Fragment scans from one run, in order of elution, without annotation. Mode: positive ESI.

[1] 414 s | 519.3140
ms2 = [(519.315, 1000), (227.202, 151), (453.277, 70), (517.372, 28), (453.768, 21), (517.341, 20)]

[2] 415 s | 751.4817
ms2 = [(751.482, 1000)]

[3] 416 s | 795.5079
ms2 = [(795.508, 1000)]

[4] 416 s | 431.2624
ms2 = [(431.261, 1000), (227.202, 649), (429.324, 489), (309.280, 196), (310.283, 162), (277.098, 148), (158.964, 142), (90.980, 121), (161.063, 116), (228.204, 116)]

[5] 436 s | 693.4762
ms2 = [(693.477, 1000), (226.949, 123), (158.964, 108), (437.203, 95), (216.924, 71), (80.948, 44), (90.977, 41)]

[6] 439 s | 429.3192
ms2 = [(429.319, 1000), (311.294, 458), (312.296, 93)]

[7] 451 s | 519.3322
ms2 = [(519.333, 1000), (103.078, 38), (517.382, 38), (128.954, 32)]

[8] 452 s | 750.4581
ms2 = [(750.456, 1000), (226.951, 100), (216.920, 82), (133.086, 54), (140.068, 49), (90.976, 42)]

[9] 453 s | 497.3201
ms2 = [(497.320, 1000), (158.964, 81), (226.950, 81), (90.977, 70)]

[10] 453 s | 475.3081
ms2 = [(475.306, 1000), (80.947, 28), (473.339, 22)]

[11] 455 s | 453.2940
ms2 = [(453.293, 1000)]

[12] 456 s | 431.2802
ms2 = [(431.279, 1000), (158.963, 98), (311.301, 76), (90.975, 51)]

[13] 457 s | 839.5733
ms2 = [(839.570, 1000), (226.950, 24), (430.917, 7), (836.624, 7), (158.963, 7)]

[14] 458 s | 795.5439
ms2 = [(795.543, 1000), (226.953, 8)]

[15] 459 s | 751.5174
ms2 = [(751.518, 1000), (216.924, 5)]

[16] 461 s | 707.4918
ms2 = [(707.492, 1000), (707.301, 5)]

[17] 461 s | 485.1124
ms2 = [(485.112, 1000), (90.975, 51)]

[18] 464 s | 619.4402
ms2 = [(619.439, 1000), (540.006, 118), (477.987, 45), (558.016, 32), (393.972, 31), (475.995, 27), (455.989, 19), (415.971, 16), (331.952, 13), (413.975, 13)]

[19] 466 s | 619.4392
ms2 = [(619.439, 1000), (540.005, 215), (477.990, 79), (558.016, 64), (393.970, 44), (455.990, 41), (475.996, 40), (413.975, 27), (415.970, 23), (541.010, 16)]

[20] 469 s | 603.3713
ms2 = [(603.371, 1000), (200.953, 82), (307.261, 34), (216.927, 33), (158.965, 24)]

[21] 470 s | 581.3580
ms2 = [(581.359, 1000), (128.955, 15)]

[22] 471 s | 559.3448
ms2 = [(559.346, 1000), (216.925, 21), (226.951, 19), (90.976, 16), (219.176, 14), (80.948, 12)]

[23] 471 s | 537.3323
ms2 = [(537.332, 1000), (200.951, 30), (307.263, 28), (80.948, 13), (148.935, 11)]

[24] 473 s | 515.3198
ms2 = [(515.319, 1000), (307.262, 26)]

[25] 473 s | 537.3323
ms2 = [(537.333, 1000), (200.952, 252), (216.922, 58), (535.310, 46)]

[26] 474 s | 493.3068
ms2 = [(493.305, 1000), (158.964, 49)]

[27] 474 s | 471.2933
ms2 = [(471.292, 1000), (128.954, 109), (200.952, 71)]

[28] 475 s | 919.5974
ms2 = [(919.596, 1000), (226.953, 14), (644.012, 10), (307.263, 6), (200.954, 6), (304.259, 6)]

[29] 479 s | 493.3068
ms2 = [(493.305, 1000)]

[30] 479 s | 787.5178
ms2 = [(787.517, 1000), (200.952, 67), (310.931, 37), (90.976, 29), (378.913, 23), (158.964, 21), (242.945, 21), (216.920, 17), (128.954, 17), (226.950, 17)]

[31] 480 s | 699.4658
ms2 = [(699.465, 1000), (226.953, 15), (158.965, 9), (90.977, 5)]

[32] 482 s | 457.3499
ms2 = [(457.351, 1000), (227.201, 101), (256.265, 45)]

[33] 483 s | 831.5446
ms2 = [(831.544, 1000), (226.953, 19), (200.953, 11), (216.926, 11), (352.908, 9), (158.961, 6), (553.261, 6), (554.268, 6), (829.529, 6), (90.978, 5)]

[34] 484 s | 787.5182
ms2 = [(787.518, 1000), (378.919, 23), (226.951, 22), (200.954, 21), (310.928, 16), (174.951, 15)]

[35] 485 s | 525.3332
ms2 = [(525.334, 1000), (523.359, 542), (283.267, 44), (522.597, 34), (200.956, 29)]

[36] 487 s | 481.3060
ms2 = [(481.306, 1000), (283.263, 84), (479.339, 76), (158.966, 34)]

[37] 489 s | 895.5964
ms2 = [(895.597, 1000), (226.952, 45), (216.921, 18), (200.953, 12), (488.894, 12), (90.978, 9), (294.938, 8), (352.891, 8)]

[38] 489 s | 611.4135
ms2 = [(611.412, 1000), (200.952, 424), (582.371, 142), (158.964, 63), (216.920, 51), (336.928, 49), (311.299, 40), (226.951, 36)]

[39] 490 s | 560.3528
ms2 = [(560.353, 1000), (309.280, 50)]

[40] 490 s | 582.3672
ms2 = [(582.366, 1000), (581.364, 31)]

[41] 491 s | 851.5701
ms2 = [(851.567, 1000), (226.953, 51), (200.954, 31), (446.900, 28), (310.924, 27), (659.290, 25), (158.964, 20)]

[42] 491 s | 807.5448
ms2 = [(807.544, 1000), (226.952, 22), (200.955, 12), (336.930, 10), (158.964, 9), (216.917, 8), (284.261, 6)]

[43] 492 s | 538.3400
ms2 = [(538.340, 1000), (200.953, 73), (309.280, 48), (128.954, 21), (310.282, 10), (311.290, 10), (90.975, 9)]

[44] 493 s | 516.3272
ms2 = [(516.326, 1000), (309.278, 32), (128.951, 22), (513.507, 15), (174.954, 14)]

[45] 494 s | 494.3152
ms2 = [(494.313, 1000), (309.282, 35), (90.977, 17)]

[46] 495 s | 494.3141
ms2 = [(494.314, 1000), (90.976, 50)]

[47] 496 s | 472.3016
ms2 = [(472.302, 1000), (200.951, 871), (80.948, 280)]

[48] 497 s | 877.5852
ms2 = [(877.586, 1000), (877.926, 5)]

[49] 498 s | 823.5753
ms2 = [(823.575, 1000), (309.280, 106), (226.954, 31), (411.190, 25), (310.291, 17)]

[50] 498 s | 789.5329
ms2 = [(789.534, 1000)]

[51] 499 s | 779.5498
ms2 = [(779.550, 1000), (309.281, 40), (436.877, 10), (200.959, 10), (301.216, 8), (226.952, 7), (264.927, 7)]

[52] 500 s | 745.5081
ms2 = [(745.507, 1000), (200.952, 8)]

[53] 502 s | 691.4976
ms2 = [(691.497, 1000), (226.951, 10), (158.965, 7), (216.923, 5)]

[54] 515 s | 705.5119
ms2 = [(705.514, 1000), (226.951, 329), (200.951, 100), (90.977, 89), (158.961, 45), (310.919, 45), (218.922, 37), (446.901, 35)]

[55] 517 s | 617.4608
ms2 = [(617.460, 1000), (540.004, 186), (558.017, 69), (477.988, 69), (393.967, 51), (455.987, 41), (331.953, 36), (415.972, 34), (583.368, 31), (413.980, 29)]

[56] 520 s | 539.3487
ms2 = [(539.348, 1000), (200.952, 297), (311.293, 59), (90.977, 44), (284.291, 29), (282.287, 29)]

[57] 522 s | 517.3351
ms2 = [(517.334, 1000), (184.893, 140), (128.956, 77), (515.384, 64), (311.296, 46)]

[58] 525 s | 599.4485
ms2 = [(599.450, 1000), (200.952, 122), (190.925, 31), (226.952, 25), (216.925, 24), (596.586, 19), (312.331, 18), (336.928, 15), (597.401, 14)]

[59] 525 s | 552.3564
ms2 = [(552.356, 1000), (550.631, 695), (226.950, 131), (184.888, 100), (280.899, 81), (82.946, 80), (90.975, 76), (158.964, 76)]

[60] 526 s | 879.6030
ms2 = [(879.601, 1000), (200.953, 100), (226.952, 66), (336.927, 43), (158.963, 42), (877.577, 27), (216.930, 23), (472.900, 22), (540.883, 21), (608.885, 19)]

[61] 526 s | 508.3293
ms2 = [(508.331, 1000), (256.264, 164), (184.890, 124), (228.232, 68), (128.952, 57)]

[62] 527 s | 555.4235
ms2 = [(555.425, 1000), (158.965, 119), (553.254, 87), (226.952, 72), (90.977, 70), (184.887, 61), (280.895, 43), (553.359, 43), (216.923, 41), (80.948, 40)]

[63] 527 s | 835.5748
ms2 = [(835.579, 1000), (226.953, 228), (833.557, 73), (362.927, 68), (158.964, 51), (200.951, 45), (430.919, 37), (294.942, 36), (368.886, 26), (90.979, 21)]

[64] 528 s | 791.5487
ms2 = [(791.548, 1000), (789.531, 207), (226.949, 97), (158.963, 85), (200.951, 46), (90.977, 37), (326.897, 34), (769.130, 22)]

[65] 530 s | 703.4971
ms2 = [(703.497, 1000), (226.952, 76), (158.964, 26), (362.926, 16), (200.949, 11), (294.868, 9), (700.478, 8), (140.071, 7), (90.976, 6), (362.850, 6)]

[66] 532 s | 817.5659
ms2 = [(817.565, 1000), (226.950, 24), (158.964, 22), (216.922, 18), (352.904, 15), (200.952, 14), (90.976, 12), (815.533, 10)]

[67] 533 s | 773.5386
ms2 = [(773.536, 1000), (226.951, 150), (158.963, 41), (430.910, 29), (362.926, 28), (90.977, 21), (216.922, 20), (769.817, 19), (174.952, 16)]

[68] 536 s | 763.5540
ms2 = [(763.555, 1000), (226.952, 72), (216.924, 31), (352.900, 19), (420.889, 16), (200.956, 13), (90.977, 12), (730.985, 11), (218.920, 9), (730.504, 9)]

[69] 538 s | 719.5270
ms2 = [(719.528, 1000), (200.952, 31), (174.955, 25), (252.873, 19), (310.926, 19), (378.913, 16), (158.965, 15), (226.949, 13), (310.832, 10), (378.829, 10)]

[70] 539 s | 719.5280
ms2 = [(719.529, 1000), (200.951, 34), (174.952, 31), (158.962, 29), (216.927, 22), (90.977, 19), (310.924, 17), (378.914, 15), (252.878, 15), (388.859, 15)]

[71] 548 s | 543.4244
ms2 = [(543.422, 1000), (200.952, 151), (64.977, 18), (158.966, 14), (184.887, 11), (256.267, 11), (311.302, 10), (226.877, 9), (216.923, 9), (252.874, 9)]

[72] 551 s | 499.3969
ms2 = [(499.398, 1000), (158.963, 112), (226.951, 76), (90.977, 41), (184.889, 31), (252.873, 24), (497.222, 13), (162.999, 10)]

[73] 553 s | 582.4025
ms2 = [(582.402, 1000), (184.890, 154), (252.876, 132), (128.953, 129), (242.843, 71), (90.977, 68), (200.954, 65), (310.829, 60), (253.878, 52)]

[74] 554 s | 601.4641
ms2 = [(601.466, 1000), (200.952, 162), (598.411, 41), (190.923, 38), (216.924, 29), (226.952, 27), (158.965, 23), (192.924, 23), (336.930, 22), (328.897, 19)]

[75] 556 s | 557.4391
ms2 = [(557.440, 1000), (226.952, 269), (216.924, 200), (90.975, 109), (158.964, 102), (148.937, 38), (184.890, 37), (80.948, 34)]

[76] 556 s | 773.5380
ms2 = [(773.538, 1000), (226.952, 192), (200.952, 73), (368.889, 40), (362.851, 38), (158.965, 37), (336.928, 34), (232.910, 27), (300.894, 18), (90.975, 14)]

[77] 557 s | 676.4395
ms2 = [(676.439, 1000), (200.952, 682), (336.927, 169), (674.764, 80), (158.963, 40)]

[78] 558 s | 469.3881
ms2 = [(469.386, 1000), (200.952, 111), (184.888, 42), (64.977, 42)]

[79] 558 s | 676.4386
ms2 = [(200.952, 1000), (336.926, 322), (676.440, 166), (226.952, 146), (158.964, 105), (404.913, 105), (216.919, 80), (674.741, 48)]

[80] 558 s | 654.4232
ms2 = [(654.424, 1000), (200.953, 38), (227.203, 38), (174.953, 24), (226.949, 21), (184.888, 20), (320.866, 15), (216.925, 14), (310.929, 14), (158.964, 13)]

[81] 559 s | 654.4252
ms2 = [(654.423, 1000), (216.926, 69), (200.953, 60), (90.976, 44), (174.952, 38), (226.949, 35), (320.865, 32), (218.919, 28), (378.820, 24), (250.880, 23)]

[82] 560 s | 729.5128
ms2 = [(729.510, 1000), (320.862, 152), (200.952, 112), (226.952, 96), (388.852, 92), (158.964, 80), (727.471, 79), (252.877, 78), (216.923, 73), (90.977, 56)]

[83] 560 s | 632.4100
ms2 = [(632.410, 1000), (226.950, 79), (227.202, 35), (158.964, 31), (630.727, 15), (200.950, 13), (294.864, 13), (362.848, 11), (90.977, 11), (226.882, 11)]

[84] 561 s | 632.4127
ms2 = [(632.410, 1000), (226.950, 130), (158.964, 32), (226.874, 29), (227.199, 26), (294.865, 24), (200.952, 23), (90.976, 19), (362.928, 13), (430.840, 12)]

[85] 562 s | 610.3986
ms2 = [(610.398, 1000), (200.952, 200), (227.202, 23), (336.930, 21), (226.953, 21), (158.964, 15), (64.978, 13), (216.921, 11), (228.201, 10)]

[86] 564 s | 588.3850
ms2 = [(588.384, 1000), (227.200, 14), (200.952, 10), (158.964, 6), (252.875, 6)]

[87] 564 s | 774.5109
ms2 = [(774.509, 1000), (226.953, 515), (200.952, 260), (625.386, 114), (158.962, 113), (625.890, 99), (90.977, 75), (771.515, 75), (772.010, 64), (310.925, 57)]

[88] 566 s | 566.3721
ms2 = [(566.371, 1000), (226.952, 30), (158.965, 21), (90.977, 13), (227.202, 10), (226.875, 5)]

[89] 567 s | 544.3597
ms2 = [(544.358, 1000), (200.954, 18), (226.880, 10), (216.924, 7), (158.963, 7)]

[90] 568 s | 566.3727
ms2 = [(226.951, 1000), (158.964, 669), (566.371, 543), (90.976, 166), (346.792, 79), (294.864, 73), (184.891, 59), (282.284, 55), (312.326, 53), (284.295, 48)]

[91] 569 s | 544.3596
ms2 = [(544.359, 1000), (200.952, 86), (226.880, 61), (216.923, 51), (252.876, 30), (158.963, 25), (541.547, 25), (294.868, 18), (184.888, 17), (64.976, 16)]

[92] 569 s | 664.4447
ms2 = [(664.444, 1000), (515.318, 252), (200.953, 183), (226.952, 167), (515.820, 150), (158.963, 74), (190.925, 73), (311.298, 64), (90.976, 56), (216.922, 49)]

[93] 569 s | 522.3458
ms2 = [(522.345, 1000), (184.891, 65), (252.880, 40), (90.976, 21), (227.198, 21), (158.965, 20), (320.863, 19), (80.945, 11)]

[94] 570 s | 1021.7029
ms2 = [(1021.702, 1000), (226.954, 6), (227.203, 6)]

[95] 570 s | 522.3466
ms2 = [(522.345, 1000), (252.878, 165), (184.888, 118), (90.978, 71), (200.952, 57), (158.964, 35), (190.922, 32), (185.888, 27)]

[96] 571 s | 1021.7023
ms2 = [(1021.701, 1000), (226.950, 33), (158.964, 18), (200.952, 9), (90.975, 5), (216.922, 5)]

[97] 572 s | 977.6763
ms2 = [(977.676, 1000), (226.953, 8)]

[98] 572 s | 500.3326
ms2 = [(500.330, 1000), (158.964, 934), (226.951, 526), (184.889, 417), (90.977, 406), (252.879, 306), (320.866, 81), (182.898, 59), (226.874, 43)]

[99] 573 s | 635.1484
ms2 = [(226.951, 1000), (635.146, 441), (158.964, 314), (90.978, 225), (294.866, 214), (633.147, 170), (200.954, 133), (311.296, 133), (362.925, 115), (362.850, 108)]

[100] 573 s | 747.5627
ms2 = [(200.953, 1000), (747.562, 374), (226.951, 336), (336.927, 270), (216.923, 151), (158.965, 109), (90.975, 98), (352.897, 86), (404.916, 75), (218.920, 70)]

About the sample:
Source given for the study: Marine Sediment
Instrument: impact
Sample: method: C18 RP-UHPLC, positive mode, Bruker maXis Impact; extract: 50% methanol; material: marine reef sediment
Study: SEED Sediment Samples Dec 2018
